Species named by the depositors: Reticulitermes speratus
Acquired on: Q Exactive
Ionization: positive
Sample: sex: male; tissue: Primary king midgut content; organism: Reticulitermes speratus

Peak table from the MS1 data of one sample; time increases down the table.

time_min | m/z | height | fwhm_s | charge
42.18 | 633.9582 | 2.2e4 | 18 | -
42.24 | 684.6138 | 5.3e4 | 19 | 1
42.24 | 681.2532 | 2.3e4 | 97 | -
42.30 | 441.2978 | 2.4e4 | 14 | -
42.33 | 310.8407 | 3.0e4 | 29 | -
42.35 | 436.3421 | 2.4e4 | 19 | -
42.38 | 375.0065 | 2.4e4 | 133 | -
42.38 | 321.8858 | 2.1e4 | 20 | -
42.44 | 737.5510 | 2.9e4 | 12 | -
42.46 | 323.9573 | 2.3e4 | 57 | -
42.50 | 732.6180 | 5.4e4 | 11 | 1
42.53 | 753.5462 | 3.1e4 | 10 | -
42.61 | 652.6604 | 2.9e4 | 8 | -
42.63 | 304.3032 | 2.7e4 | 42 | -
42.68 | 696.6869 | 2.2e4 | 9 | 1
42.68 | 432.2804 | 2.1e4 | 232 | -
42.81 | 304.2627 | 2.8e4 | 14 | -
42.81 | 304.1995 | 2.4e4 | 20 | -
42.83 | 304.1884 | 2.6e4 | 51 | -
42.86 | 446.2916 | 2.4e4 | 23 | -
42.89 | 304.2665 | 6.9e4 | 44 | -
42.89 | 653.4147 | 2.2e4 | 16 | -
42.91 | 345.9393 | 2.1e4 | 50 | -
42.94 | 600.5567 | 3.5e4 | 9 | -
43.04 | 304.3056 | 3.4e4 | 21 | -
43.16 | 304.1878 | 3.2e4 | 14 | -
43.22 | 702.5367 | 4.8e4 | 21 | -
43.22 | 254.8810 | 3.4e4 | 39 | -
43.22 | 916.5693 | 3.2e4 | 169 | -
43.22 | 305.2422 | 2.1e4 | 9 | -
43.24 | 302.2329 | 2.1e4 | 41 | -
43.28 | 304.1924 | 2.5e4 | 63 | -
43.31 | 334.8815 | 2.7e4 | 42 | -
43.31 | 828.5154 | 2.3e4 | 17 | -
43.31 | 633.9578 | 2.1e4 | 60 | -
43.33 | 304.2715 | 2.9e4 | 28 | -
43.33 | 446.2918 | 2.5e4 | 21 | -
43.36 | 612.5930 | 2.4e4 | 15 | -
43.42 | 338.0089 | 2.7e4 | 55 | -
43.42 | 304.3100 | 2.5e4 | 19 | -
43.48 | 304.2662 | 6.9e4 | 66 | -
43.48 | 304.3030 | 3.3e4 | 13 | -
43.50 | 533.8424 | 2.5e4 | 16 | -
43.50 | 343.1639 | 2.2e4 | 82 | -
43.53 | 273.2061 | 2.2e4 | 38 | -
43.55 | 1203.3376 | 7.3e4 | 8 | 1
43.55 | 1202.3367 | 5.2e4 | 9 | -
43.61 | 712.6450 | 4.4e4 | 14 | 1
43.61 | 270.8549 | 2.5e4 | 50 | -
43.64 | 1068.3522 | 8.3e4 | 9 | 1
43.64 | 401.2619 | 2.9e4 | 51 | -
43.64 | 278.1598 | 2.2e4 | 40 | -
43.67 | 237.1638 | 2.8e4 | 21 | -
43.70 | 262.0688 | 2.6e4 | 60 | -
43.73 | 446.2913 | 2.1e4 | 16 | -
43.77 | 333.9743 | 2.2e4 | 83 | -
43.77 | 304.9995 | 2.2e4 | 31 | -
43.83 | 332.9596 | 2.7e4 | 39 | -
43.85 | 738.6610 | 2.8e4 | 23 | -
43.85 | 304.1927 | 2.6e4 | 33 | -
43.91 | 890.7808 | 2.9e4 | 15 | 1
44.00 | 724.7176 | 2.7e4 | 11 | 1
44.00 | 647.5379 | 2.4e4 | 17 | -
44.03 | 423.7766 | 2.3e4 | 17 | -
44.03 | 740.4645 | 2.2e4 | 48 | -
44.03 | 776.2328 | 2.1e4 | 37 | -
44.09 | 764.6771 | 3.6e4 | 18 | 1
44.11 | 609.3889 | 2.1e4 | 15 | -
44.11 | 350.0601 | 2.1e4 | 73 | -
44.13 | 380.0166 | 3.5e4 | 34 | -
44.13 | 633.9581 | 2.7e4 | 31 | -
44.13 | 681.2534 | 2.3e4 | 33 | -
44.16 | 892.7391 | 2.8e4 | 10 | -
44.19 | 361.9128 | 3.0e4 | 107 | -
44.19 | 446.0070 | 2.3e4 | 111 | -
44.22 | 1278.3540 | 7.5e4 | 8 | 1
44.22 | 1276.3526 | 5.0e4 | 10 | -
44.22 | 626.6086 | 4.9e4 | 10 | 1
44.22 | 336.8435 | 3.4e4 | 46 | -
44.22 | 476.3066 | 2.7e4 | 72 | -
44.26 | 304.1862 | 2.7e4 | 35 | -
44.26 | 423.7766 | 2.3e4 | 26 | -
44.29 | 304.2661 | 5.9e4 | 21 | -
44.32 | 304.2336 | 4.1e4 | 19 | -
44.32 | 1142.3677 | 3.6e4 | 7 | -
44.32 | 249.2061 | 3.3e4 | 21 | -
44.32 | 304.1978 | 2.2e4 | 30 | -
44.32 | 395.1421 | 2.2e4 | 11 | -
44.35 | 1143.3708 | 4.3e4 | 7 | 1
44.35 | 790.6921 | 2.4e4 | 25 | -
44.35 | 446.2915 | 2.3e4 | 45 | -
44.38 | 481.9371 | 2.1e4 | 27 | -
44.41 | 457.2714 | 2.1e4 | 11 | -
44.49 | 752.6762 | 2.9e4 | 26 | 1
44.57 | 304.2665 | 6.7e4 | 57 | -
44.57 | 432.2803 | 2.3e4 | 24 | -
44.57 | 273.1224 | 2.3e4 | 75 | -
44.66 | 790.5895 | 2.8e4 | 231 | -
44.68 | 778.6929 | 3.5e4 | 9 | -
44.68 | 401.2620 | 3.2e4 | 16 | -
44.68 | 304.3072 | 2.2e4 | 26 | -
44.78 | 761.6068 | 2.8e4 | 7 | -
44.81 | 740.6768 | 6.0e4 | 10 | 1
44.81 | 304.2627 | 3.9e4 | 12 | -
44.81 | 304.2716 | 2.7e4 | 21 | -
44.84 | 304.3032 | 2.4e4 | 7 | -
44.84 | 258.2427 | 2.1e4 | 55 | -
44.87 | 640.6240 | 4.7e4 | 10 | 1
44.87 | 238.0497 | 2.2e4 | 14 | -
44.90 | 295.1512 | 3.0e4 | 31 | -
44.90 | 274.1588 | 2.2e4 | 37 | -
44.93 | 915.6840 | 6.3e4 | 10 | 1
44.93 | 1217.3886 | 2.8e4 | 8 | -
45.01 | 766.6926 | 5.8e4 | 25 | 1
45.01 | 787.6215 | 2.8e4 | 23 | -
45.03 | 304.3092 | 2.6e4 | 16 | -
45.06 | 812.6115 | 8.0e4 | 9 | 1
45.06 | 708.7229 | 3.1e4 | 7 | -
45.06 | 343.1639 | 2.4e4 | 32 | -
45.06 | 305.2423 | 2.3e4 | 16 | -
45.08 | 901.6477 | 5.2e4 | 10 | 1
45.08 | 833.5398 | 3.1e4 | 11 | -
45.12 | 310.9773 | 3.2e4 | 148 | -
45.12 | 885.6739 | 2.5e4 | 9 | -
45.12 | 446.2915 | 2.2e4 | 18 | -
45.14 | 754.6928 | 5.2e4 | 11 | 1
45.14 | 305.2157 | 2.2e4 | 74 | -
45.20 | 813.6388 | 2.9e4 | 7 | -
45.20 | 423.7770 | 2.6e4 | 21 | -
45.23 | 792.7080 | 8.3e4 | 21 | 1
45.23 | 654.6402 | 4.5e4 | 12 | 1
45.25 | 304.2336 | 4.2e4 | 33 | -
45.31 | 412.1777 | 2.2e4 | 13 | -
45.34 | 337.1960 | 2.3e4 | 216 | -
45.36 | 818.7230 | 6.0e4 | 22 | 1
45.36 | 780.7085 | 5.9e4 | 25 | 1
45.36 | 659.2715 | 3.3e4 | 17 | -
45.36 | 801.6370 | 3.0e4 | 24 | -
45.36 | 387.9520 | 2.2e4 | 187 | -
45.40 | 304.2717 | 2.7e4 | 22 | -
45.43 | 251.1852 | 3.2e4 | 74 | -
45.43 | 762.2188 | 2.2e4 | 25 | -
45.45 | 1102.3111 | 3.2e4 | 10 | -
45.52 | 281.2474 | 2.7e4 | 60 | -
45.52 | 304.1924 | 2.5e4 | 46 | -
45.52 | 304.2957 | 2.3e4 | 15 | -
45.54 | 476.3064 | 2.2e4 | 10 | -
45.54 | 615.4872 | 2.2e4 | 40 | -
45.54 | 412.1777 | 2.2e4 | 31 | -
45.57 | 807.7269 | 3.7e4 | 26 | -
45.57 | 279.1841 | 3.0e4 | 18 | -
45.57 | 395.1420 | 2.2e4 | 27 | -
45.59 | 445.0544 | 2.2e4 | 35 | -
45.62 | 901.7265 | 5.4e4 | 10 | 1
45.62 | 379.2489 | 3.2e4 | 32 | -
45.62 | 304.1893 | 3.0e4 | 23 | -
45.62 | 659.5135 | 2.1e4 | 98 | -
45.64 | 714.4286 | 4.2e4 | 25 | -
45.68 | 870.7553 | 7.7e4 | 12 | 1
45.68 | 891.6844 | 3.2e4 | 10 | -
45.70 | 892.6867 | 4.3e4 | 8 | -
45.70 | 916.5689 | 2.1e4 | 97 | -
45.73 | 287.2374 | 2.5e4 | 35 | -
45.73 | 835.2394 | 2.2e4 | 38 | -
45.73 | 533.8430 | 2.1e4 | 21 | -
45.76 | 806.7243 | 5.9e4 | 28 | -
45.76 | 827.6541 | 3.1e4 | 23 | -
45.82 | 832.7393 | 2.4e4 | 28 | -
45.85 | 833.7419 | 2.6e4 | 20 | -
45.85 | 554.8693 | 2.3e4 | 88 | -
45.87 | 789.6366 | 3.3e4 | 9 | -
45.87 | 790.6399 | 3.0e4 | 11 | -
45.92 | 815.6536 | 5.0e4 | 22 | -
46.03 | 668.6562 | 6.2e4 | 9 | -
46.07 | 465.3344 | 2.3e4 | 104 | -
46.10 | 841.6681 | 5.7e4 | 27 | 1
46.10 | 816.6553 | 3.6e4 | 22 | -
46.10 | 537.5357 | 2.2e4 | 40 | -
46.18 | 783.7273 | 4.0e4 | 25 | -
46.18 | 418.9759 | 2.9e4 | 18 | -
46.21 | 417.9779 | 2.3e4 | 6 | -
46.23 | 287.2049 | 2.2e4 | 42 | -
46.25 | 304.2299 | 6.7e4 | 549 | -
46.25 | 304.2336 | 4.2e4 | 20 | -
46.25 | 366.2273 | 2.4e4 | 11 | -
46.25 | 575.9043 | 2.4e4 | 100 | -
46.25 | 336.8435 | 2.1e4 | 54 | -
46.28 | 867.6849 | 3.8e4 | 23 | 1
46.28 | 304.1945 | 2.5e4 | 15 | -
46.28 | 266.1982 | 2.5e4 | 25 | -
46.31 | 304.3036 | 2.7e4 | 67 | -
46.31 | 581.8303 | 2.2e4 | 49 | -
46.36 | 682.6716 | 3.3e4 | 12 | -
46.36 | 683.6742 | 2.6e4 | 7 | -
46.40 | 782.7238 | 8.9e4 | 12 | -
46.40 | 877.7270 | 4.7e4 | 10 | 1
46.40 | 829.6688 | 3.4e4 | 23 | -
46.40 | 803.6527 | 2.7e4 | 14 | -
46.43 | 304.2716 | 3.1e4 | 14 | -
46.43 | 378.2639 | 2.1e4 | 73 | -
